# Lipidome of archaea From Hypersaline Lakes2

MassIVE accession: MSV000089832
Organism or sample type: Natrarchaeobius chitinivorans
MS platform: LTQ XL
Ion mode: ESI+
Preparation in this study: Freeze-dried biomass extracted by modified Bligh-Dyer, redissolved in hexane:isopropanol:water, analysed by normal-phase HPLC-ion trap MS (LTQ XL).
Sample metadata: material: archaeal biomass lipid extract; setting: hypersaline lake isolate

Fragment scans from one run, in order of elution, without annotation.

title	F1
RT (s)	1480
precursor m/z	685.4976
221.144:309
265.253:388
309.299:397
315.257:602
353.239:324
397.324:217
503.411:999
504.416:203
597.503:370
641.519:417
END

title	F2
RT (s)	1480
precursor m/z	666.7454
283.353:999
309.312:570
310.358:106
311.387:451
608.592:33
END

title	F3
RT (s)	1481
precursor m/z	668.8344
309.384:372
311.358:999
312.362:182
666.738:87
END

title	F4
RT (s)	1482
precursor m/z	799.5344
177.083:384
265.272:428
309.213:494
341.335:719
353.374:426
385.349:854
397.325:313
547.320:999
711.632:386
755.577:395
END

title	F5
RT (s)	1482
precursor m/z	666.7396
283.342:999
284.283:111
311.339:356
END

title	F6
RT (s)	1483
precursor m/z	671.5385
177.219:378
221.253:305
227.255:999
257.181:486
265.230:437
301.206:463
309.274:300
503.355:901
583.422:406
627.519:441
END

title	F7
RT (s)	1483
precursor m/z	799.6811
221.249:356
265.153:514
309.273:430
341.388:842
353.317:412
385.329:858
441.380:391
547.466:999
711.544:634
755.696:553
END

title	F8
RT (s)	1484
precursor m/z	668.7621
283.319:999
284.317:200
309.337:382
310.362:96
311.331:727
666.732:87
END

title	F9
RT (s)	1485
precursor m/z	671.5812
177.227:497
227.265:917
257.262:498
265.293:410
301.198:666
309.302:492
353.310:304
503.525:999
583.459:546
627.445:455
END

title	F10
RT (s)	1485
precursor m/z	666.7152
283.355:999
309.385:804
311.294:223
608.512:35
END

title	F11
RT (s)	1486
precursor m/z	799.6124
177.153:246
221.269:261
265.151:358
309.236:458
341.361:607
353.330:406
385.303:639
547.458:999
711.537:427
755.537:436
END

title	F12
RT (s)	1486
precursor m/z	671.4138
177.174:531
221.211:422
257.208:621
265.275:533
301.229:680
309.195:481
353.334:385
503.436:999
583.468:493
627.536:557
END

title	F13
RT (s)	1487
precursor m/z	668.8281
283.327:999
284.298:175
309.380:496
310.349:102
311.327:584
312.351:121
666.753:110
END

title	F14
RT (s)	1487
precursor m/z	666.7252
281.305:95
283.300:999
309.330:925
310.311:154
311.376:180
384.396:39
608.361:56
END

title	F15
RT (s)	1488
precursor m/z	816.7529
265.184:35
309.188:36
341.308:33
353.218:30
385.342:60
547.497:59
797.708:201
799.553:999
800.661:362
END

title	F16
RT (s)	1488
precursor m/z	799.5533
177.199:431
221.120:444
265.253:490
309.296:504
341.259:644
353.274:487
385.297:727
547.355:999
711.664:432
755.674:357
END

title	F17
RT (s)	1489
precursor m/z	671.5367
221.229:384
227.290:828
257.253:642
265.223:478
301.315:707
309.330:583
353.314:424
503.342:999
583.429:590
627.511:611
END

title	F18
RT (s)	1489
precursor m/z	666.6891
281.288:999
312.292:75
552.350:92
567.653:70
608.516:547
609.547:124
647.487:126
648.567:97
649.607:79
664.557:197
END

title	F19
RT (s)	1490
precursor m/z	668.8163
281.287:44
283.325:999
284.344:194
309.314:542
310.378:125
666.735:146
END

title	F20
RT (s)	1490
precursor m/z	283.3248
80.955:290
123.096:999
177.087:272
219.279:564
281.315:344
END

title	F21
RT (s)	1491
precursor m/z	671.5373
177.230:618
221.088:331
257.272:689
265.284:482
301.209:835
309.329:564
353.179:478
503.435:999
583.489:515
627.563:519
END

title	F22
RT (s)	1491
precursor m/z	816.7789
309.368:68
341.362:51
353.229:62
385.390:45
397.259:43
547.411:95
797.636:670
798.746:373
799.611:999
800.596:445
END

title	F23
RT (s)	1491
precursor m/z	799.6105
177.130:364
221.266:347
265.237:412
309.229:476
341.160:372
353.255:455
385.441:415
397.335:287
547.377:999
711.633:352
END

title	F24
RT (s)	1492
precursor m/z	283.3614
81.031:451
94.105:260
121.085:859
153.022:656
220.207:999
END

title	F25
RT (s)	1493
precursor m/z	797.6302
221.166:328
265.281:298
309.252:505
339.359:593
353.294:253
383.348:459
397.318:285
547.381:999
709.569:474
753.579:481
END

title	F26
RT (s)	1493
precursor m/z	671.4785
177.149:486
221.222:367
227.259:862
257.170:647
265.268:434
301.239:775
309.213:450
503.317:999
583.448:513
627.519:391
END

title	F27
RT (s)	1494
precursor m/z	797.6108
221.206:257
265.184:404
309.385:328
339.331:695
353.338:406
383.273:571
397.271:278
547.446:999
709.566:423
753.566:543
END

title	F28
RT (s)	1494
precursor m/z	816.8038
177.160:38
265.149:56
309.190:51
353.318:63
397.361:35
547.458:73
797.563:999
798.620:414
799.638:679
800.723:229
END

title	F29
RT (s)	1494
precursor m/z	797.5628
177.165:281
265.109:381
309.227:413
339.361:672
353.339:396
383.188:580
397.260:370
547.416:999
709.621:430
753.616:482
END

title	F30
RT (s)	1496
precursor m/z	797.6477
177.219:374
221.187:326
265.226:387
309.369:364
339.329:606
353.302:348
383.290:482
547.438:999
709.601:413
753.517:525
END

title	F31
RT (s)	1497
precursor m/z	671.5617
177.211:383
221.155:273
227.205:999
257.275:455
265.213:391
301.229:481
309.234:437
503.407:644
583.503:500
627.513:327
END

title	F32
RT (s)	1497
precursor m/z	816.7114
265.250:32
309.229:36
339.254:45
353.288:34
383.355:34
547.427:63
797.652:999
798.607:436
799.651:339
800.589:92
END

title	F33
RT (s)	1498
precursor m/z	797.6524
177.128:315
265.248:433
309.287:533
339.306:731
353.207:494
383.280:663
397.299:338
547.390:999
709.623:558
753.536:768
END

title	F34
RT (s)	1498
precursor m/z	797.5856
177.102:365
265.214:485
309.134:453
339.353:659
353.366:279
383.371:485
397.371:305
547.389:999
709.498:536
753.555:594
END

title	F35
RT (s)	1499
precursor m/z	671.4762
177.203:297
227.266:999
257.325:355
265.248:276
301.247:321
309.282:270
353.161:185
503.434:516
583.509:291
627.528:245
END

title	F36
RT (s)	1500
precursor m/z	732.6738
503.386:31
547.460:999
548.433:181
715.438:226
716.490:58
END

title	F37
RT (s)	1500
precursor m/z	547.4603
133.081:906
177.228:999
221.118:453
265.264:408
309.327:392
353.231:396
397.348:246
441.352:227
459.306:651
503.459:636
END

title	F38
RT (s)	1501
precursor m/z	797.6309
177.169:430
221.241:391
265.257:468
309.220:416
339.402:666
383.346:678
397.348:392
547.419:999
709.579:531
753.588:602
END

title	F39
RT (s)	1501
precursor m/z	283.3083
83.273:293
106.992:385
109.139:644
141.294:378
149.318:165
161.238:315
163.314:274
177.459:298
219.296:999
237.595:863
END

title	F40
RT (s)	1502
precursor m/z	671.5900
177.221:223
221.178:148
227.282:999
257.225:282
265.254:153
301.324:283
309.227:170
503.352:377
583.453:256
627.575:182
END

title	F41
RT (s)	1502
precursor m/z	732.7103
547.391:999
548.398:260
715.337:212
716.440:77
END

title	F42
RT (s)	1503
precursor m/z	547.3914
133.081:999
177.145:987
221.233:394
265.190:355
309.193:462
353.280:440
441.395:302
459.296:641
503.297:612
529.404:238
END

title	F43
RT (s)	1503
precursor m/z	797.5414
177.075:341
221.240:325
265.204:369
309.372:378
339.381:567
353.322:410
383.301:461
547.382:999
709.494:444
753.514:488
END

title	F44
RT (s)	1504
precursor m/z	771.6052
177.225:332
221.239:334
265.238:454
309.328:576
313.314:669
353.259:378
357.387:844
547.411:999
683.652:412
727.645:572
END

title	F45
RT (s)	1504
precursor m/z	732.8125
459.378:36
503.439:31
547.402:999
548.402:263
715.383:222
716.453:67
END

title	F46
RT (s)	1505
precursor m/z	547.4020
177.076:999
221.244:513
265.113:463
309.207:521
353.231:559
397.250:346
441.296:319
459.327:661
503.404:661
529.349:303
END

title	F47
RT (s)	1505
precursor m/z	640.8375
283.354:999
309.386:74
311.384:62
638.672:36
END

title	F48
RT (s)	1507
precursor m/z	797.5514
177.207:266
265.334:366
309.302:433
339.286:470
353.286:350
383.348:409
397.369:233
547.356:999
709.548:390
753.549:377
END

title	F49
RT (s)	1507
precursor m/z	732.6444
547.361:999
548.459:225
715.412:215
716.478:61
END

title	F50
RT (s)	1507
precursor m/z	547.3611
133.066:999
177.219:976
221.184:363
265.178:448
309.314:569
353.312:465
441.278:342
459.362:711
503.400:814
529.403:296
END

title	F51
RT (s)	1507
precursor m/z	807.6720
211.079:322
357.386:596
373.245:845
509.447:304
527.354:750
653.519:999
654.594:338
733.529:675
734.577:277
789.661:230
END

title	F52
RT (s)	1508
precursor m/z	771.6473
177.135:446
221.205:324
265.288:548
309.310:556
313.239:768
353.338:409
357.286:673
547.319:999
683.591:399
727.531:606
END

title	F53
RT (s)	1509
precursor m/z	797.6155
177.186:299
265.238:425
309.334:412
339.314:504
353.349:349
383.219:477
397.168:314
547.520:999
709.605:368
753.705:427
END

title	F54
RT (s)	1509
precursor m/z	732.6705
177.174:32
459.469:31
503.467:32
547.346:999
548.358:238
715.451:220
716.480:71
END

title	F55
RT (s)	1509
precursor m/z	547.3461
133.140:999
177.168:900
221.086:428
265.132:395
309.293:445
353.257:431
397.386:266
459.307:591
503.358:619
529.435:204
END

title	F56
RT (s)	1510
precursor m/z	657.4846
133.161:277
177.183:513
221.207:239
265.191:381
287.210:622
309.353:435
353.372:343
503.332:999
569.446:452
613.529:424
END

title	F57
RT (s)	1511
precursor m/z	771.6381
265.204:586
309.302:676
313.285:907
353.257:519
357.273:862
397.314:288
547.436:999
548.529:248
683.565:505
727.646:661
END

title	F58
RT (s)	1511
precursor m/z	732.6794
503.482:33
547.400:999
548.387:228
715.418:214
716.463:74
END

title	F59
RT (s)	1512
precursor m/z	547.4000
133.078:999
177.223:817
221.076:517
265.240:464
309.236:460
353.258:401
415.310:263
459.289:631
503.413:703
529.344:234
END

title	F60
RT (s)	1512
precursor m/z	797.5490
177.133:269
221.163:284
265.244:338
309.288:353
339.351:387
353.360:348
383.286:462
547.439:999
709.590:328
753.617:445
END
